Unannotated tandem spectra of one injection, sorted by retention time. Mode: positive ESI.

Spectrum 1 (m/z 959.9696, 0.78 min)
{"mz": [959.969,757.998,884.573,748.692,810.620,957.999,150.977,454.973], "relInt": [1.00,0.08,0.05,0.04,0.03,0.03,0.01,0.01]}

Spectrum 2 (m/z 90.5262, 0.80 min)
{"mz": [88.025,79.020,88.526], "relInt": [1.00,0.30,0.26]}

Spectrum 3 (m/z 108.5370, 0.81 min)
{"mz": [89.960,86.005,88.024,98.036], "relInt": [1.00,0.58,0.56,0.48]}

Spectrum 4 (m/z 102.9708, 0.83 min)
{"mz": [84.960,97.029,102.971,88.523,97.528], "relInt": [1.00,0.26,0.18,0.07,0.07]}

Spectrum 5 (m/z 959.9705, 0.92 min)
{"mz": [959.967,428.463,896.613,699.736,771.972,863.070,872.687,806.673,566.178,957.990,695.945,848.609,909.477], "relInt": [1.00,0.09,0.09,0.07,0.06,0.06,0.05,0.05,0.02,0.02,0.02,0.02,0.02]}

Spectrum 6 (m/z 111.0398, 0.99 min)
{"mz": [88.025,97.031,105.015,91.026,99.016,102.036], "relInt": [1.00,0.96,0.55,0.51,0.42,0.39]}

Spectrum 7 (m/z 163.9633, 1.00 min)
{"mz": [133.981,138.994,97.960,86.963,152.998,122.072,144.998,99.002,147.900], "relInt": [1.00,0.57,0.52,0.50,0.50,0.46,0.46,0.40,0.10]}

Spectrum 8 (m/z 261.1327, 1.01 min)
{"mz": [261.131,194.910,100.993,182.025,224.942,248.963,220.902,248.937,235.023,197.021,203.027,234.902,209.087,248.717,157.081,237.102,249.928], "relInt": [1.00,0.11,0.11,0.11,0.10,0.10,0.10,0.09,0.09,0.08,0.07,0.06,0.06,0.04,0.03,0.03,0.02]}

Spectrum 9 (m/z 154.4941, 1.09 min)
{"mz": [118.993,142.988,132.040,133.977,97.971,118.944,136.957,90.948,143.825], "relInt": [1.00,0.92,0.83,0.74,0.72,0.72,0.58,0.47,0.14]}

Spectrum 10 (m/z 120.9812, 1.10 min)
{"mz": [84.959,102.970,120.982,103.009], "relInt": [1.00,0.86,0.49,0.03]}

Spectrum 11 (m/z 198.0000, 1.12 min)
{"mz": [174.972,198.001,192.979,134.940,84.958,160.963,194.907,175.971,175.077,178.974,191.937,175.096,161.992,177.009], "relInt": [1.00,0.68,0.56,0.44,0.39,0.37,0.35,0.34,0.31,0.30,0.26,0.13,0.07,0.05]}

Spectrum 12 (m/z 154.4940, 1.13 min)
{"mz": [132.045,133.977,125.008,134.018], "relInt": [1.00,0.79,0.51,0.50]}

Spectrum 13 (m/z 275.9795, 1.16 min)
{"mz": [234.951,216.943,230.930,241.928,232.933,146.913,217.938,266.948,249.947,212.919,252.960,235.950,252.920,198.926,247.086,241.001,216.977,264.912,250.943,194.903,231.245,215.908,237.276,265.018,232.245,232.220,235.202], "relInt": [1.00,0.56,0.49,0.36,0.31,0.31,0.31,0.29,0.26,0.26,0.26,0.24,0.24,0.19,0.19,0.18,0.16,0.16,0.15,0.15,0.13,0.12,0.06,0.05,0.05,0.05,0.04]}

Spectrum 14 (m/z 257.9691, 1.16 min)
{"mz": [252.966,196.954,248.037,212.924,240.152,239.155,166.069,234.945,236.941,194.907,248.935,241.155,229.907,119.107,158.113], "relInt": [1.00,0.69,0.47,0.46,0.32,0.30,0.29,0.27,0.26,0.25,0.19,0.14,0.09,0.08,0.06]}

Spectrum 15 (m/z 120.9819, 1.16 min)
{"mz": [84.960,102.971,120.981,88.024,103.002], "relInt": [1.00,0.57,0.31,0.05,0.03]}

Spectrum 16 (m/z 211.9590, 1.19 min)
{"mz": [142.985,192.939,173.975,175.958,120.941,208.931,201.109,206.979,163.962,133.979,176.977,188.976,100.084,158.911,84.959,195.119,175.181], "relInt": [1.00,0.46,0.43,0.36,0.34,0.34,0.32,0.30,0.27,0.27,0.24,0.24,0.22,0.19,0.19,0.19,0.04]}

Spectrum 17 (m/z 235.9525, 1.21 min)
{"mz": [235.950,216.943,195.977,198.934,181.909,164.922,219.047,234.168,173.045], "relInt": [1.00,0.77,0.37,0.36,0.33,0.29,0.29,0.28,0.25]}

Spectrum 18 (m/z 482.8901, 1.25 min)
{"mz": [446.860,368.887,464.875,462.841,310.928,410.852,358.804,465.881,247.873,369.885,376.336,334.905,428.863,459.914,328.850,337.378,301.898,463.826,408.842,432.825,285.988,370.451,332.867,406.268,433.313,448.853,371.797,393.825,189.069,393.904,361.907,388.898,345.070,236.845,316.849,438.957], "relInt": [1.00,0.76,0.76,0.46,0.45,0.43,0.41,0.40,0.34,0.33,0.31,0.31,0.31,0.31,0.29,0.29,0.28,0.28,0.27,0.26,0.25,0.25,0.25,0.25,0.25,0.25,0.24,0.23,0.22,0.22,0.21,0.21,0.20,0.20,0.20,0.20]}

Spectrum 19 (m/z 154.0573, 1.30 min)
{"mz": [154.056,132.045,107.960,134.997,97.007], "relInt": [1.00,0.46,0.20,0.19,0.12]}

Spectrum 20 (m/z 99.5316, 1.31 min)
{"mz": [88.024,97.032,79.016,97.007,87.002], "relInt": [1.00,0.50,0.18,0.12,0.10]}

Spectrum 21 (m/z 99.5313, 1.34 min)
{"mz": [88.022,80.994,79.021], "relInt": [1.00,0.34,0.23]}

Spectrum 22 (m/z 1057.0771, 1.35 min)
{"mz": [943.993,944.985,136.074,154.091,946.015,899.350,885.608,850.646,138.104], "relInt": [1.00,0.23,0.16,0.06,0.03,0.03,0.03,0.02,0.02]}

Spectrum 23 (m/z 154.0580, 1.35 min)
{"mz": [154.055,136.071,132.041,133.979,136.952,145.008,141.046,106.991,125.006,123.036,129.863], "relInt": [1.00,0.59,0.35,0.33,0.22,0.20,0.20,0.19,0.17,0.16,0.04]}

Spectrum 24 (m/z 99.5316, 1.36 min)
{"mz": [79.018,88.024,97.027,87.006,93.080], "relInt": [1.00,0.75,0.48,0.31,0.05]}

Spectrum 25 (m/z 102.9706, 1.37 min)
{"mz": [84.960,79.018,100.036,85.964,97.008,86.065,88.121], "relInt": [1.00,0.38,0.15,0.13,0.10,0.09,0.03]}

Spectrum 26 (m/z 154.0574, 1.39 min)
{"mz": [154.058,136.080,119.036,132.044,131.003,145.053,97.023,106.995,131.974,135.945,118.945,119.001,133.903,137.079], "relInt": [1.00,0.17,0.15,0.14,0.12,0.11,0.11,0.11,0.10,0.09,0.09,0.08,0.05,0.02]}

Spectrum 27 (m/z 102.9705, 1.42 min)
{"mz": [84.958,102.971,97.027,100.033,85.042], "relInt": [1.00,0.67,0.36,0.15,0.08]}

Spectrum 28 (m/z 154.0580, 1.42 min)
{"mz": [154.058,124.971,125.004,115.969,132.042,145.985,106.965,136.076,116.975,131.891,131.822,142.978,131.975,141.050], "relInt": [1.00,0.14,0.12,0.11,0.09,0.08,0.06,0.06,0.05,0.05,0.03,0.03,0.02,0.02]}

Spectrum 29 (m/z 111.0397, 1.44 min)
{"mz": [88.023,87.004,79.013,100.037,99.012,91.024,74.940], "relInt": [1.00,0.49,0.44,0.34,0.33,0.32,0.08]}

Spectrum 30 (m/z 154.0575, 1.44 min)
{"mz": [154.055,132.042,115.966,125.001,136.074,126.008,136.951,106.992,118.944,135.947,99.004], "relInt": [1.00,0.62,0.47,0.28,0.24,0.20,0.18,0.17,0.17,0.11,0.05]}

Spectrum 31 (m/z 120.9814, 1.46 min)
{"mz": [84.959,120.981,102.969,103.974,97.024,85.003,85.986,97.005,102.008], "relInt": [1.00,0.48,0.33,0.08,0.07,0.04,0.04,0.04,0.03]}

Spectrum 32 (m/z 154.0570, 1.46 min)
{"mz": [154.056,136.070,119.039,133.980,132.044,115.935,141.058,115.972,106.962], "relInt": [1.00,0.25,0.25,0.14,0.11,0.09,0.08,0.08,0.02]}

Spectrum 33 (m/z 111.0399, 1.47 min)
{"mz": [99.533,90.525,108.531,88.024,99.514,97.030], "relInt": [1.00,0.50,0.25,0.23,0.23,0.20]}

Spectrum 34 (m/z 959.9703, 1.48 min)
{"mz": [959.959,873.252,845.165,708.723,445.937,158.086,769.585,677.987,717.608,220.183,857.958,861.770,742.345,863.795,769.913,677.425], "relInt": [1.00,0.15,0.15,0.11,0.10,0.09,0.08,0.07,0.07,0.06,0.06,0.05,0.03,0.03,0.03,0.02]}

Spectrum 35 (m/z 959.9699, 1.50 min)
{"mz": [959.964,451.495,958.020,785.202,867.164,638.710,847.933,442.477,785.628,678.980,953.413,771.713,391.435,476.690,597.110], "relInt": [1.00,0.07,0.07,0.06,0.05,0.05,0.05,0.05,0.04,0.03,0.01,0.01,0.01,0.01,0.01]}

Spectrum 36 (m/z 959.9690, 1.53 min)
{"mz": [959.962,957.982,950.023,830.617,858.962,789.628,810.609,789.952,903.987,958.071,772.580,846.110,593.378,781.062], "relInt": [1.00,0.07,0.07,0.06,0.06,0.04,0.03,0.03,0.03,0.02,0.02,0.02,0.01,0.01]}

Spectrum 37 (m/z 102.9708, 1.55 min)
{"mz": [84.962,102.967,88.024,97.033,74.978], "relInt": [1.00,0.38,0.28,0.21,0.07]}

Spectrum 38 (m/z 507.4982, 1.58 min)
{"mz": [507.492,488.810,498.492,349.269,321.307,306.361,391.863,400.789,472.843,376.815,489.491,317.839,398.011,499.014,448.840,396.831,474.840,452.788,339.942,410.843,331.222,460.800,332.868,491.046,343.908,364.801,443.854,464.884,475.805,439.227,458.089,492.857,416.780,505.804,368.886,505.142], "relInt": [1.00,0.64,0.59,0.40,0.30,0.29,0.27,0.25,0.25,0.23,0.23,0.21,0.21,0.20,0.20,0.20,0.20,0.18,0.18,0.18,0.17,0.17,0.17,0.16,0.16,0.16,0.16,0.14,0.13,0.13,0.13,0.12,0.11,0.11,0.10,0.08]}

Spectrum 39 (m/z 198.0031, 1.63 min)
{"mz": [198.001,174.980,184.961,192.977,194.993,152.953,178.975,178.928,158.004,176.969], "relInt": [1.00,0.62,0.55,0.50,0.49,0.40,0.39,0.37,0.07,0.07]}

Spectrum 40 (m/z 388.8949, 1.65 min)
{"mz": [388.889,352.865,370.891,369.903,238.870,332.859,350.859,316.843,362.372,336.884,261.880,370.935,354.886,336.911,274.893,368.897,371.871,288.160,340.884,339.372,211.026,366.895,316.879,372.877,257.875,334.871,325.851,233.901,366.355,311.922,329.888,299.072,353.877,292.909,266.845,318.866], "relInt": [1.00,0.44,0.36,0.34,0.31,0.31,0.31,0.28,0.25,0.24,0.22,0.21,0.20,0.20,0.19,0.19,0.19,0.18,0.18,0.18,0.17,0.17,0.16,0.15,0.15,0.15,0.15,0.14,0.14,0.14,0.14,0.14,0.14,0.13,0.13,0.13]}

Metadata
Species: Homo sapiens
Mass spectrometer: maXis
Preparation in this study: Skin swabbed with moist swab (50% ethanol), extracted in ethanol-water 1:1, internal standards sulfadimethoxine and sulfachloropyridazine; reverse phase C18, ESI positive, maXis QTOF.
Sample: material: facial skin swab; method: C18 reverse phase, ESI positive, maXis; extract: ethanol-water 1:1; clinical group: healthy
Title: Shiseido skin samples
Keywords: skin, beauty products
Accession: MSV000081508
